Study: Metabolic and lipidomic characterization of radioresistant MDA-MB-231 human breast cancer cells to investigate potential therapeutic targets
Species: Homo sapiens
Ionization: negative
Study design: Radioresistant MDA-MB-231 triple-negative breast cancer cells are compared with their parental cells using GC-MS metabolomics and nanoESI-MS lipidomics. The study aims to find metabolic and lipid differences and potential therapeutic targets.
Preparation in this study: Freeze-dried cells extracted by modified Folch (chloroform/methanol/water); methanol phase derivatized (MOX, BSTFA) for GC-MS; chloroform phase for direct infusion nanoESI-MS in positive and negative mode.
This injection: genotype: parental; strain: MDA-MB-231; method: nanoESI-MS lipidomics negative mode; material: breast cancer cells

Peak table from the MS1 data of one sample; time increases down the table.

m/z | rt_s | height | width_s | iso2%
1066.0 | 44 | 2.7e3 | 3 | -
1066.1 | 44 | 2.6e3 | 12 | -
1088.3 | 44 | 2.0e3 | 5 | -
890.6 | 44 | 2.0e3 | 4 | -
582.3 | 44 | 5.3e3 | 7 | -
578.6 | 44 | 4.1e3 | 3 | -
775.6 | 44 | 3.2e3 | 5 | -
639.9 | 44 | 3.1e3 | 5 | -
631.2 | 44 | 2.8e3 | 3 | -
858.6 | 44 | 2.3e3 | 2 | -
595.5 | 44 | 4.7e3 | 2 | -
590.1 | 44 | 4.0e3 | 5 | -
883.6 | 44 | 3.1e3 | 2 | -
716.6 | 44 | 2.6e3 | 6 | -
806.1 | 44 | 2.6e3 | 2 | -
509.1 | 44 | 5.3e3 | 5 | -
540.1 | 44 | 3.5e3 | 11 | -
821.5 | 44 | 2.4e3 | 3 | -
484.2 | 44 | 2.4e3 | 4 | -
633.7 | 44 | 2.3e3 | 1 | -
765.6 | 44 | 2.2e3 | 2 | -
509.3 | 44 | 5.5e3 | 2 | -
613.0 | 44 | 3.9e3 | 3 | -
618.1 | 44 | 3.8e3 | 5 | -
588.8 | 44 | 3.7e3 | 9 | -
592.7 | 44 | 2.6e3 | 2 | -
637.5 | 44 | 2.2e3 | 2 | -
745.6 | 44 | 2.1e3 | 6 | -
718.3 | 45 | 2.7e3 | 3 | -
1062.9 | 45 | 2.6e3 | 1 | -
553.2 | 45 | 2.5e3 | 6 | -
552.6 | 45 | 2.3e3 | 1 | -
1012.4 | 45 | 2.1e3 | 8 | -
630.1 | 45 | 2.0e3 | 4 | -
789.4 | 45 | 5.4e3 | 7 | -
748.6 | 45 | 5.3e3 | 5 | -
560.1 | 45 | 4.5e3 | 15 | -
588.3 | 45 | 4.2e3 | 10 | -
569.3 | 45 | 2.8e3 | 3 | -
746.5 | 45 | 2.5e3 | 3 | -
620.1 | 45 | 2.4e3 | 12 | -
819.8 | 45 | 2.4e3 | 1 | -
599.0 | 45 | 2.3e3 | 4 | -
849.6 | 45 | 2.2e3 | 4 | -
773.6 | 45 | 2.1e3 | 7 | -
635.9 | 45 | 2.1e3 | 4 | -
637.1 | 45 | 2.0e3 | 6 | -
613.4 | 45 | 4.3e3 | 4 | -
719.6 | 45 | 3.7e3 | 3 | -
861.7 | 45 | 3.2e3 | 1 | -
567.6 | 45 | 3.0e3 | 1 | -
1086.5 | 45 | 2.9e3 | 4 | -
1014.7 | 45 | 2.7e3 | 5 | -
812.6 | 45 | 2.6e3 | 2 | -
630.2 | 45 | 2.6e3 | 4 | -
764.6 | 45 | 2.4e3 | 5 | -
1069.5 | 45 | 2.3e3 | 8 | -
1040.8 | 45 | 2.6e3 | 1 | -
605.0 | 45 | 2.4e3 | 11 | -
857.6 | 45 | 2.4e3 | 3 | -
834.0 | 45 | 2.1e3 | 3 | -
784.2 | 45 | 3.6e3 | 5 | -
862.6 | 45 | 3.2e3 | 3 | -
722.5 | 45 | 2.4e3 | 5 | -
790.4 | 45 | 4.6e3 | 5 | -
640.2 | 45 | 3.3e3 | 4 | -
820.4 | 45 | 3.0e3 | 7 | -
758.9 | 45 | 2.8e3 | 2 | -
818.0 | 45 | 2.6e3 | 1 | -
640.8 | 45 | 2.5e3 | 3 | -
533.2 | 45 | 2.4e3 | 3 | -
539.0 | 45 | 5.1e3 | 7 | -
886.9 | 45 | 4.5e3 | 1 | -
831.5 | 45 | 3.1e3 | 4 | -
625.1 | 45 | 2.4e3 | 3 | -
1037.6 | 45 | 2.3e3 | 5 | -
639.1 | 45 | 2.2e3 | 6 | -
1087.1 | 45 | 2.1e3 | 7 | -
718.6 | 45 | 5.0e3 | 8 | -
580.2 | 45 | 4.3e3 | 7 | -
889.6 | 45 | 3.7e3 | 7 | -
552.1 | 45 | 3.6e3 | 5 | -
1067.0 | 45 | 3.2e3 | 1 | -
776.4 | 45 | 2.7e3 | 4 | -
762.7 | 45 | 2.3e3 | 1 | -
509.0 | 46 | 5.2e3 | 7 | -
560.0 | 46 | 3.6e3 | 3 | -
833.6 | 46 | 3.1e3 | 6 | -
911.6 | 46 | 2.4e3 | 15 | -
556.2 | 46 | 2.2e3 | 2 | -
1087.7 | 46 | 2.1e3 | 5 | -
749.5 | 46 | 2.1e3 | 3 | -
759.3 | 46 | 4.4e3 | 5 | -
861.6 | 46 | 4.2e3 | 7 | -
558.3 | 46 | 3.7e3 | 2 | -
784.2 | 46 | 3.6e3 | 8 | -
805.6 | 46 | 3.6e3 | 5 | -
614.2 | 46 | 3.2e3 | 2 | -
831.8 | 46 | 2.4e3 | 1 | -
634.1 | 46 | 2.2e3 | 6 | -
1062.8 | 46 | 2.1e3 | 1 | -
607.8 | 46 | 4.5e3 | 4 | -
550.1 | 46 | 4.4e3 | 8 | -
617.7 | 46 | 3.2e3 | 1 | -
633.0 | 46 | 3.1e3 | 10 | -
1068.3 | 46 | 2.6e3 | 12 | -
749.6 | 46 | 2.5e3 | 8 | -
766.6 | 46 | 2.5e3 | 4 | -
811.3 | 46 | 2.4e3 | 4 | -
812.3 | 46 | 2.3e3 | 5 | -
548.3 | 46 | 2.3e3 | 5 | -
744.6 | 46 | 2.2e3 | 6 | -
1060.7 | 46 | 2.1e3 | 5 | -
610.5 | 46 | 5.2e3 | 1 | -
588.0 | 46 | 4.5e3 | 12 | -
834.8 | 46 | 4.0e3 | 2 | -
615.3 | 46 | 3.3e3 | 3 | -
581.3 | 46 | 3.0e3 | 9 | -
1039.7 | 46 | 2.9e3 | 4 | -
641.7 | 46 | 2.7e3 | 3 | -
622.1 | 46 | 2.3e3 | 2 | -
1028.6 | 46 | 2.2e3 | 1 | -
592.1 | 46 | 5.1e3 | 5 | -
624.4 | 46 | 2.6e3 | 6 | -
885.2 | 46 | 4.6e3 | 1 | -
589.2 | 46 | 4.0e3 | 9 | -
576.0 | 46 | 3.6e3 | 4 | -
590.5 | 46 | 2.9e3 | 2 | -
757.7 | 46 | 2.9e3 | 3 | -
873.6 | 46 | 2.2e3 | 4 | -
582.4 | 46 | 4.7e3 | 6 | -
592.1 | 46 | 4.4e3 | 4 | -
836.5 | 46 | 3.9e3 | 6 | -
615.0 | 46 | 3.1e3 | 11 | -
552.5 | 46 | 2.7e3 | 1 | -
623.4 | 46 | 2.6e3 | 6 | -
1066.4 | 46 | 2.6e3 | 3 | -
484.2 | 46 | 2.2e3 | 3 | -
643.2 | 46 | 2.1e3 | 3 | -
616.2 | 47 | 4.9e3 | 2 | -
567.4 | 47 | 3.5e3 | 1 | -
618.1 | 47 | 3.3e3 | 8 | -
831.6 | 47 | 3.2e3 | 7 | -
626.2 | 47 | 3.2e3 | 3 | -
577.0 | 47 | 3.0e3 | 8 | -
568.9 | 47 | 2.9e3 | 2 | -
719.6 | 47 | 2.9e3 | 4 | -
635.2 | 47 | 2.1e3 | 3 | -
581.9 | 47 | 3.0e3 | 5 | -
883.6 | 47 | 2.9e3 | 4 | -
632.8 | 47 | 2.7e3 | 10 | -
569.0 | 47 | 2.7e3 | 3 | -
512.0 | 47 | 2.6e3 | 8 | -
792.4 | 47 | 2.6e3 | 4 | -
404.2 | 47 | 2.3e3 | 4 | -
639.2 | 47 | 2.2e3 | 5 | -
643.0 | 47 | 2.0e3 | 5 | -
582.5 | 47 | 4.8e3 | 10 | -
592.5 | 47 | 3.4e3 | 1 | -
773.5 | 47 | 2.5e3 | 4 | -
837.7 | 47 | 2.5e3 | 3 | -
1014.6 | 47 | 2.4e3 | 2 | -
1015.1 | 47 | 2.4e3 | 2 | -
599.1 | 47 | 2.3e3 | 4 | -
618.8 | 47 | 2.2e3 | 2 | -
578.2 | 47 | 5.3e3 | 3 | -
612.1 | 47 | 4.9e3 | 10 | -
818.5 | 47 | 4.6e3 | 2 | -
1067.0 | 47 | 2.9e3 | 2 | -
624.2 | 47 | 2.9e3 | 4 | -
1040.7 | 47 | 2.9e3 | 2 | -
750.6 | 47 | 2.7e3 | 7 | -
630.7 | 47 | 2.6e3 | 4 | -
783.5 | 47 | 2.5e3 | 5 | -
1065.4 | 47 | 2.3e3 | 2 | -
834.2 | 47 | 3.2e3 | 6 | -
1040.4 | 47 | 2.9e3 | 11 | -
746.5 | 47 | 2.6e3 | 2 | -
833.0 | 47 | 2.5e3 | 3 | -
865.6 | 47 | 2.2e3 | 3 | -
884.5 | 47 | 2.2e3 | 2 | -
816.8 | 47 | 2.2e3 | 2 | -
1061.0 | 47 | 2.1e3 | 1 | -
806.7 | 47 | 3.1e3 | 2 | -
748.8 | 47 | 2.8e3 | 2 | -
1065.8 | 47 | 2.7e3 | 4 | -
619.0 | 47 | 2.4e3 | 13 | -
1062.9 | 47 | 2.1e3 | 4 | -
556.1 | 47 | 2.1e3 | 5 | -
909.7 | 47 | 2.0e3 | 2 | -
846.4 | 47 | 2.0e3 | 4 | -
577.7 | 47 | 4.7e3 | 5 | -
609.6 | 47 | 3.8e3 | 3 | -
598.1 | 47 | 3.4e3 | 7 | -
886.2 | 47 | 2.7e3 | 2 | -
865.7 | 47 | 2.2e3 | 1 | -
620.3 | 47 | 2.1e3 | 9 | -
718.6 | 47 | 4.7e3 | 6 | -
758.1 | 47 | 4.2e3 | 8 | -
560.0 | 47 | 4.2e3 | 17 | -
